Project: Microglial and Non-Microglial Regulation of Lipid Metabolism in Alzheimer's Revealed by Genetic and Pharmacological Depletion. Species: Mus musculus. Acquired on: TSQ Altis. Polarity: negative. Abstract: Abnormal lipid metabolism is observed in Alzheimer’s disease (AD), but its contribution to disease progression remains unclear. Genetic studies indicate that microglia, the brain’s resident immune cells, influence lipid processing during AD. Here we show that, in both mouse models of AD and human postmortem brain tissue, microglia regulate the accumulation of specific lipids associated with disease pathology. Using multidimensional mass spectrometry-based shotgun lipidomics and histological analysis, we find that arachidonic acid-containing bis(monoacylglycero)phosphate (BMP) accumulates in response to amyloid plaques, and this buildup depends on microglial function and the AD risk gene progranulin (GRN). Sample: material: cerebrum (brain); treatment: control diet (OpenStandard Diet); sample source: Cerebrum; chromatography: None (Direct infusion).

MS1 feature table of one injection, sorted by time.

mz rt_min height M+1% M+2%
806.7 0.33 1.2e5 - -
766.0 0.33 1.1e5 - -
614.7 0.33 8.1e4 - -
501.4 0.33 8.0e4 - -
878.1 0.33 8.0e4 - -
736.0 0.33 7.8e4 - -
855.0 0.33 7.4e4 - -
697.8 0.33 5.6e4 - -
954.9 0.33 5.3e4 - -
933.7 0.33 5.2e4 - -
910.8 0.33 5.0e4 - -
740.5 0.34 1.3e5 - -
508.4 0.34 1.3e5 - -
739.6 0.34 1.0e5 - -
852.0 0.34 8.2e4 - -
565.0 0.34 8.1e4 - -
827.1 0.34 7.0e4 - -
828.2 0.34 7.0e4 79 -
803.3 0.34 6.7e4 - -
872.9 0.34 6.7e4 - -
972.3 0.34 6.6e4 - -
628.3 0.34 6.3e4 - -
815.4 0.34 6.1e4 - -
931.3 0.34 6.1e4 - -
966.8 0.34 5.9e4 - -
915.2 0.34 5.1e4 - -
995.1 0.34 2.7e4 - -
793.7 0.35 1.5e5 - -
723.0 0.35 1.1e5 - -
516.8 0.35 1.1e5 - -
725.7 0.35 1.0e5 - -
801.7 0.35 1.0e5 - -
616.7 0.35 1.0e5 - -
669.8 0.35 9.5e4 - -
878.9 0.35 9.1e4 - -
741.0 0.35 8.9e4 - -
517.9 0.35 8.8e4 - -
647.6 0.35 8.8e4 - -
638.3 0.35 7.9e4 - -
663.7 0.35 7.9e4 - -
909.0 0.35 7.8e4 - -
632.9 0.35 7.3e4 - -
967.6 0.35 6.7e4 - -
979.5 0.35 6.6e4 - -
903.7 0.35 6.4e4 - -
597.9 0.35 5.4e4 - -
974.0 0.35 4.3e4 - -
745.5 0.36 1.9e5 - -
514.8 0.36 1.2e5 - -
721.0 0.36 1.2e5 - -
754.7 0.36 1.2e5 - -
761.5 0.36 1.1e5 - -
608.6 0.36 1.1e5 63 -
705.4 0.36 1.0e5 - -
787.6 0.36 1.0e5 - -
859.5 0.36 1.0e5 - -
654.6 0.36 9.1e4 67 -
605.5 0.36 8.9e4 - -
706.3 0.36 8.4e4 - -
618.4 0.36 8.2e4 - -
874.8 0.36 8.2e4 - -
651.7 0.36 8.2e4 - -
854.4 0.36 8.1e4 - -
510.8 0.36 7.9e4 - -
995.8 0.36 7.5e4 - -
651.0 0.36 7.2e4 - -
982.6 0.36 6.5e4 - -
666.4 0.36 6.2e4 - -
899.8 0.36 5.9e4 - -
981.6 0.36 5.9e4 - -
954.5 0.36 5.8e4 - -
951.8 0.36 5.6e4 - -
968.2 0.36 5.4e4 - -
856.1 0.36 4.7e4 - -
957.9 0.36 4.7e4 - -
992.1 0.36 2.2e4 - -
887.6 0.37 1.5e5 - -
720.6 0.37 1.5e5 - -
598.6 0.37 1.3e5 - -
800.9 0.37 9.9e4 - -
740.1 0.37 9.8e4 - -
563.9 0.37 9.5e4 - -
525.2 0.37 8.7e4 - -
665.4 0.37 8.6e4 - -
594.5 0.37 8.3e4 - -
670.6 0.37 7.8e4 - -
851.2 0.37 7.7e4 - -
634.8 0.37 7.6e4 - -
624.4 0.37 7.5e4 - -
677.6 0.37 6.9e4 - -
869.8 0.37 6.8e4 - -
939.9 0.37 6.4e4 - -
757.0 0.37 6.4e4 - -
913.8 0.37 6.1e4 - -
923.1 0.37 6.1e4 - -
977.6 0.37 5.2e4 - -
747.6 0.38 2.1e5 - -
889.7 0.38 1.5e5 - -
657.6 0.38 1.1e5 - -
662.7 0.38 9.7e4 - -
500.4 0.38 9.5e4 - -
742.8 0.38 9.5e4 - -
503.7 0.38 8.2e4 - -
655.3 0.38 8.1e4 - -
877.2 0.38 7.8e4 - -
675.6 0.38 7.7e4 - -
607.6 0.38 7.5e4 - -
667.8 0.38 7.3e4 - -
638.7 0.38 6.3e4 - -
987.2 0.38 6.1e4 - -
938.9 0.38 5.8e4 - -
803.6 0.38 5.5e4 - -
912.1 0.38 4.5e4 - -
903.0 0.38 4.1e4 - -
746.5 0.38 2.2e5 - -
728.1 0.38 1.8e5 - -
773.7 0.38 1.6e5 - -
701.6 0.38 1.4e5 - -
738.6 0.38 1.4e5 - -
554.7 0.38 1.3e5 - -
823.6 0.38 1.2e5 - -
847.7 0.38 1.2e5 - -
568.6 0.38 1.1e5 - -
798.1 0.38 1.0e5 - -
680.6 0.38 9.9e4 - -
717.7 0.38 9.7e4 - -
696.8 0.38 9.5e4 - -
596.7 0.38 9.4e4 - -
851.7 0.38 9.1e4 - -
893.8 0.38 8.4e4 - -
757.9 0.38 8.2e4 - -
704.7 0.38 7.6e4 - -
613.7 0.38 7.5e4 - -
897.6 0.38 7.3e4 - -
895.3 0.38 7.2e4 - -
916.8 0.38 6.3e4 - -
956.0 0.38 6.3e4 - -
942.7 0.38 6.2e4 - -
927.2 0.38 6.1e4 - -
882.2 0.38 6.0e4 - -
947.1 0.38 5.7e4 - -
918.9 0.38 5.0e4 - -
935.7 0.38 4.7e4 - -
764.6 0.39 1.8e5 - -
773.5 0.39 1.5e5 - -
539.7 0.39 1.4e5 - -
806.0 0.39 1.0e5 - -
683.8 0.39 1.0e5 - -
813.6 0.39 1.0e5 - -
630.3 0.39 9.6e4 - -
777.5 0.39 9.3e4 - -
610.7 0.39 9.1e4 - -
867.7 0.39 8.5e4 - -
633.5 0.39 7.4e4 - -
521.9 0.39 7.3e4 - -
597.5 0.39 7.1e4 - -
896.9 0.39 6.8e4 - -
951.4 0.39 6.5e4 - -
988.7 0.39 5.9e4 - -
992.7 0.39 5.6e4 - -
652.2 0.39 5.5e4 - -
854.8 0.39 5.4e4 - -
976.2 0.39 5.0e4 - -
997.7 0.39 4.6e4 - -
963.5 0.39 4.2e4 - -
730.6 0.40 1.3e5 - -
771.5 0.40 1.2e5 - -
785.2 0.40 1.1e5 - -
565.9 0.40 1.0e5 - -
526.7 0.40 1.0e5 - -
735.4 0.40 9.7e4 - -
706.7 0.40 9.6e4 - -
936.8 0.40 9.6e4 - -
672.6 0.40 8.5e4 - -
690.8 0.40 8.3e4 - -
690.0 0.40 7.9e4 - -
607.4 0.40 7.9e4 - -
830.2 0.40 7.8e4 - -
986.5 0.40 7.7e4 - -
636.6 0.40 7.6e4 - -
635.6 0.40 7.6e4 65 -
983.1 0.40 7.2e4 68 -
873.4 0.40 7.0e4 - -
631.0 0.40 6.9e4 - -
668.9 0.40 6.7e4 - -
909.6 0.40 6.6e4 - -
971.4 0.40 6.4e4 93 -
959.6 0.40 6.2e4 - -
980.3 0.40 6.1e4 - -
625.3 0.40 5.9e4 - -
922.1 0.40 5.3e4 - -
900.2 0.40 5.0e4 83 -
845.7 0.41 1.7e5 - -
772.5 0.41 1.7e5 - -
602.6 0.41 1.2e5 - -
582.8 0.41 1.1e5 - -
807.6 0.41 1.1e5 - -
615.7 0.41 1.0e5 - -
551.7 0.41 9.9e4 - -
523.7 0.41 9.9e4 - -
